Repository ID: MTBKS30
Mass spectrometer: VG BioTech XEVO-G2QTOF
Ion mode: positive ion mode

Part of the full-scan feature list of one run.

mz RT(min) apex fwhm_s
186.981 0.06 1.2e2 2
145.930 0.08 2.9e2 2
102.011 0.08 1.8e2 1
187.963 0.09 1.7e2 2
169.975 0.10 1.4e2 2
130.007 0.11 2.1e2 5
130.963 0.11 5.8e2 1
154.990 0.12 1.3e2 4
182.961 0.13 1.5e2 2
184.980 0.14 2.4e2 1
145.953 0.14 1.6e2 4
142.958 0.14 1.9e2 1
107.952 0.15 1.2e2 6
130.004 0.16 1.8e2 1
154.966 0.16 1.6e2 2
184.986 0.16 2.3e2 7
102.015 0.20 1.6e2 4
159.967 0.21 4.4e2 4
118.939 0.21 1.6e2 2
142.959 0.22 2.8e2 2
97.968 0.22 1.9e2 6
147.931 0.22 1.8e2 3
171.991 0.22 1.6e2 2
186.955 0.23 6.0e2 11
182.986 0.23 3.3e2 2
172.954 0.23 1.6e2 2
145.930 0.24 2.5e2 4
130.007 0.24 2.3e2 3
96.959 0.24 1.5e2 2
147.934 0.24 1.3e2 2
139.965 0.24 1.5e2 6
159.959 0.25 1.6e2 2
159.974 0.26 1.8e2 2
236.938 0.27 1.3e2 2
159.964 0.28 2.9e2 2
156.966 0.29 1.8e2 2
171.990 0.29 1.6e2 4
145.953 0.29 1.3e2 3
159.968 0.30 3.1e2 2
182.960 0.30 1.9e2 3
96.959 0.31 2.5e2 3
130.007 0.32 2.0e2 7
130.010 0.32 1.7e2 3
163.935 0.32 1.4e2 4
156.964 0.36 1.6e2 7
118.942 0.36 3.1e2 8
145.931 0.37 1.6e2 4
182.958 0.37 2.1e2 1
97.966 0.39 1.7e2 2
106.989 0.39 1.4e2 3
184.985 0.40 1.6e2 3
143.958 0.40 3.5e2 3
159.964 0.40 2.6e2 7
142.962 0.41 1.6e2 3
161.967 0.41 1.4e2 8
186.957 0.42 5.1e2 5
145.926 0.42 1.9e2 3
147.931 0.42 1.3e2 4
169.978 0.43 1.5e2 3
118.943 0.43 2.6e2 2
186.979 0.43 1.5e2 2
145.954 0.44 1.5e2 3
186.955 0.44 6.9e2 21
107.949 0.45 2.3e2 5
139.959 0.46 1.9e2 3
171.992 0.46 1.9e2 3
149.932 0.47 1.3e2 5
142.960 0.50 2.6e2 5
97.965 0.50 1.5e2 3
159.964 0.50 1.5e2 4
182.965 0.50 1.4e2 5
96.961 0.51 1.6e2 4
223.065 0.51 1.4e2 3
159.968 0.51 3.3e2 6
139.963 0.52 2.9e2 2
113.965 0.54 2.4e2 2
163.939 0.54 3.1e2 4
145.930 0.54 2.1e2 4
136.952 0.55 1.4e2 2
118.945 0.55 1.5e2 1
117.932 0.56 2.2e2 3
135.945 0.57 5.4e2 36
149.930 0.57 1.4e2 2
113.962 0.58 3.5e2 3
182.987 0.58 2.7e2 4
156.967 0.58 1.6e2 2
96.961 0.58 1.5e2 6
142.963 0.60 1.3e2 6
182.985 0.60 4.2e2 8
142.959 0.60 1.4e2 7
159.962 0.61 2.3e2 7
149.929 0.61 1.4e2 5
130.010 0.62 2.3e2 2
113.966 0.62 2.0e2 3
145.955 0.62 1.8e2 3
154.967 0.66 1.4e2 4
107.950 0.66 1.3e2 3
130.006 0.66 2.0e2 5
161.973 0.66 1.5e2 4
113.964 0.67 3.3e2 2
143.959 0.67 2.8e2 5
128.951 0.68 6.1e2 9
117.934 0.69 2.6e2 3
96.960 0.69 2.3e2 1
145.929 0.69 1.7e2 1
94.045 0.73 7.5e2 5
73.531 0.73 5.7e2 3
82.013 0.73 5.2e2 5
66.019 0.73 2.8e2 5
106.003 0.73 2.8e2 3
157.016 0.73 2.5e2 3
87.991 0.73 2.4e2 5
116.982 0.75 1.5e2 6
140.069 0.86 3.1e2 9
109.028 0.88 8.1e2 4
162.111 0.88 6.6e2 5
335.075 0.89 3.8e2 5
277.032 0.89 3.0e2 8
112.999 0.89 3.0e2 4
166.051 0.89 2.1e2 10
163.059 0.93 6.7e2 7
204.086 0.93 6.7e2 6
69.034 0.93 6.2e2 5
134.081 0.93 5.2e2 7
175.060 0.93 3.6e2 5
146.081 0.93 2.0e2 7
206.104 0.95 7.8e2 8
158.116 0.95 7.6e2 4
274.101 0.95 7.2e2 5
379.172 0.95 6.9e2 5
174.111 0.95 6.7e2 4
85.028 0.95 5.4e2 8
408.157 0.95 3.7e2 4
215.137 0.95 3.0e2 5
166.086 0.95 2.4e2 9
494.003 0.95 1.8e2 8
118.048 0.95 1.8e2 5
142.085 0.97 7.9e2 5
130.085 0.97 6.8e2 5
150.076 0.97 6.3e2 8
261.038 0.97 6.2e2 10
300.043 0.97 5.8e2 10
114.055 0.97 5.6e2 7
152.056 0.97 5.6e2 4
174.076 0.97 4.0e2 7
396.037 0.97 3.6e2 9
172.095 0.97 2.8e2 8
352.069 0.97 2.7e2 9
208.061 0.97 2.6e2 8
294.007 0.97 2.1e2 7
578.104 0.99 2.9e2 7
133.049 0.99 2.4e2 13
332.132 0.99 2.3e2 9
337.082 0.99 2.2e2 8
69.032 0.99 2.0e2 6
130.122 1.01 5.3e2 9
130.052 1.01 3.4e2 10
233.981 1.05 3.1e2 11
429.927 1.05 1.8e2 12
157.009 1.06 3.9e2 10
405.012 1.06 3.8e2 7
361.056 1.06 2.3e2 10
97.029 1.06 2.2e2 12
412.977 1.06 1.8e2 5
366.019 1.06 1.6e2 6
157.014 1.07 4.2e2 10
230.985 1.07 1.7e2 6
414.987 1.07 1.4e2 5
175.023 1.07 1.4e2 5
277.026 1.07 1.4e2 5
128.950 1.08 2.7e2 3
101.023 1.08 2.2e2 5
131.032 1.08 1.6e2 11
172.058 1.09 3.3e2 7
102.056 1.09 3.3e2 2
305.973 1.09 1.7e2 6
302.066 1.10 7.8e2 7
189.039 1.10 6.1e2 11
277.034 1.10 1.8e2 5
174.039 1.11 2.8e2 5
113.963 1.11 1.7e2 7
277.971 1.11 1.7e2 4
150.078 1.12 4.2e2 6
205.948 1.12 3.7e2 5
277.935 1.12 2.6e2 4
192.052 1.12 1.4e2 5
486.243 1.13 1.7e2 4
343.116 1.13 1.4e2 5
202.950 1.13 4.9e2 12
405.013 1.13 1.7e2 7
150.058 1.13 1.4e2 9
176.096 1.13 1.3e2 5
162.076 1.14 2.9e2 7
128.032 1.14 1.8e2 2
128.951 1.15 2.7e2 3
245.088 1.15 2.6e2 4
442.161 1.16 2.0e2 5
141.956 1.19 3.8e2 7
174.076 1.19 2.5e2 6
118.085 1.19 7.3e2 5
143.034 1.19 3.2e2 20
193.924 1.19 1.6e2 5
138.052 1.19 1.3e2 5
130.965 1.20 3.0e2 9
146.081 1.20 2.9e2 8
115.035 1.20 1.7e2 3
72.081 1.20 1.6e2 7
138.997 1.20 1.6e2 7
233.983 1.21 2.2e2 2
230.991 1.21 1.7e2 5
146.115 1.21 2.9e2 6
189.042 1.21 2.7e2 3
176.091 1.21 1.7e2 4
146.121 1.22 1.4e2 5
256.083 1.22 1.4e2 3
175.021 1.23 1.9e2 6
115.041 1.23 1.5e2 3
152.056 1.23 8.0e2 3
130.087 1.23 4.7e2 2
263.954 1.24 2.3e2 3
146.093 1.24 2.8e2 2
230.987 1.24 2.2e2 2
144.101 1.25 7.0e2 2
130.084 1.25 4.0e2 3
128.950 1.25 2.5e2 7
147.027 1.25 2.3e2 2
335.980 1.25 1.3e2 3
393.982 1.25 1.3e2 4
158.961 1.25 4.6e2 9
238.090 1.25 2.6e2 3
142.081 1.25 1.6e2 3
238.093 1.26 2.3e2 5
101.023 1.26 1.4e2 3
201.952 1.26 1.3e2 6
157.013 1.26 6.1e2 7
381.076 1.26 3.0e2 2
111.007 1.26 2.5e2 3
277.032 1.26 1.6e2 18
146.089 1.28 1.5e2 2
142.086 1.29 5.7e2 5
166.086 1.29 2.3e2 5
166.081 1.29 1.9e2 6
645.165 1.29 1.8e2 6
230.990 1.30 2.6e2 5
160.132 1.34 3.5e2 6
145.049 1.34 2.4e2 9
124.040 1.34 1.6e2 8
176.090 1.34 1.5e2 9
147.076 1.34 1.5e2 8
189.094 1.34 1.3e2 8
424.144 1.35 7.0e2 8
150.059 1.35 6.1e2 6
578.100 1.35 5.8e2 7
495.064 1.35 3.4e2 7
208.061 1.35 1.9e2 7
163.061 1.35 1.3e2 8
301.056 1.37 1.8e2 8
203.051 1.37 1.3e2 5
323.975 1.38 3.3e2 9
148.063 1.40 2.1e2 10
211.066 1.40 2.0e2 7
178.047 1.40 1.6e2 4
172.098 1.40 1.3e2 5
323.979 1.41 2.0e2 12
231.099 1.41 1.6e2 8
382.017 1.42 4.6e2 6
116.069 1.42 4.0e2 13
229.156 1.42 3.6e2 5
293.996 1.42 2.8e2 8
305.965 1.42 2.1e2 22
202.953 1.42 1.8e2 5
85.029 1.42 1.5e2 8
174.078 1.42 1.5e2 10
689.111 1.42 1.3e2 4
102.053 1.43 7.1e2 7
444.174 1.43 6.7e2 7
303.070 1.43 3.5e2 8
414.041 1.43 2.6e2 6
565.171 1.43 2.1e2 4
248.102 1.43 2.0e2 5
245.077 1.43 1.6e2 5
147.073 1.43 1.6e2 7
678.093 1.43 1.5e2 8
444.164 1.46 8.0e2 11
162.077 1.46 5.5e2 9
527.215 1.46 5.4e2 6
130.121 1.46 4.9e2 10
772.144 1.46 3.3e2 4
581.122 1.46 2.7e2 5
269.152 1.46 2.3e2 5
160.101 1.46 1.9e2 5
415.051 1.46 1.9e2 11
215.973 1.46 1.8e2 11
498.088 1.46 1.4e2 6
167.079 1.47 4.2e2 7
162.074 1.47 3.9e2 5
309.169 1.47 2.3e2 7
230.990 1.47 1.7e2 5
317.017 1.47 1.7e2 15
201.955 1.49 1.8e2 8
228.085 1.49 1.6e2 12
426.010 1.50 3.2e2 7
393.978 1.50 3.1e2 6
664.118 1.50 1.7e2 7
189.095 1.50 1.3e2 4
437.972 1.51 3.1e2 5
111.007 1.52 5.3e2 10
147.028 1.52 4.8e2 6
335.939 1.52 2.9e2 4
263.954 1.52 2.4e2 4
206.104 1.52 2.0e2 4
157.013 1.53 6.5e2 13
206.010 1.53 2.9e2 9
201.960 1.53 2.1e2 5
184.985 1.53 1.8e2 5
256.134 1.53 1.6e2 3
120.065 1.53 1.5e2 11
114.054 1.53 1.5e2 9
148.058 1.53 1.5e2 8
144.064 1.55 1.6e2 5
170.077 1.55 1.6e2 8
144.138 1.55 1.4e2 6
146.080 1.56 4.7e2 8
241.152 1.56 3.1e2 11
664.108 1.56 2.4e2 5
128.110 1.57 3.5e2 4
142.086 1.57 3.3e2 15
123.059 1.57 1.3e2 6
130.049 1.60 5.0e2 8
202.950 1.60 3.4e2 7
381.078 1.60 1.5e2 8
256.128 1.61 2.7e2 5
123.055 1.61 1.3e2 8
142.083 1.62 3.7e2 3
664.128 1.62 2.0e2 9
116.072 1.62 1.9e2 7
245.112 1.62 1.6e2 2
135.943 1.62 1.5e2 6
153.034 1.62 1.5e2 7
145.046 1.62 1.4e2 2
146.130 1.63 2.1e2 7
144.127 1.63 1.8e2 4
141.958 1.64 6.4e2 11
344.094 1.64 1.7e2 3
159.962 1.64 1.3e2 4
129.016 1.65 5.2e2 6
201.959 1.65 1.3e2 2
139.005 1.66 2.0e2 3
130.006 1.67 1.6e2 3
244.078 1.67 1.6e2 2
263.953 1.68 1.6e2 5
158.043 1.68 1.3e2 7
153.040 1.68 4.6e2 4
128.951 1.68 3.5e2 12
204.033 1.68 2.4e2 6
113.099 1.68 1.6e2 2
135.946 1.68 1.3e2 3
106.990 1.69 1.7e2 7
113.964 1.70 1.6e2 10
165.061 1.70 1.5e2 3
302.064 1.70 1.4e2 3
262.093 1.74 3.4e2 5
84.045 1.74 2.7e2 8
82.028 1.74 2.2e2 5
98.983 1.74 1.7e2 8
277.068 1.74 1.7e2 4
373.230 1.74 1.3e2 4
319.213 1.74 7.9e2 4
244.082 1.74 4.5e2 5
381.204 1.74 4.2e2 3
111.080 1.74 3.6e2 4
424.152 1.74 3.1e2 4
246.095 1.74 2.4e2 4
263.071 1.74 1.8e2 3
148.059 1.74 1.4e2 9
292.017 1.76 2.4e2 3
264.110 1.76 2.2e2 6
561.226 1.76 2.2e2 5
222.045 1.76 2.0e2 5
167.068 1.76 1.6e2 7
165.054 1.77 7.8e2 5
101.023 1.77 6.5e2 4
136.075 1.77 4.4e2 5
159.028 1.77 2.3e2 4
93.068 1.77 2.0e2 6
175.085 1.77 1.4e2 5
229.154 1.79 7.1e2 8
176.091 1.79 3.8e2 3
198.151 1.79 3.7e2 3
156.040 1.79 3.4e2 7
563.246 1.79 3.0e2 5
202.956 1.79 2.7e2 7
401.192 1.79 2.5e2 5
426.159 1.79 2.1e2 6
100.041 1.79 1.5e2 6
228.121 1.80 2.5e2 4
420.218 1.80 1.8e2 2
464.212 1.80 1.6e2 4
142.049 1.81 6.8e2 7
176.093 1.81 4.6e2 6
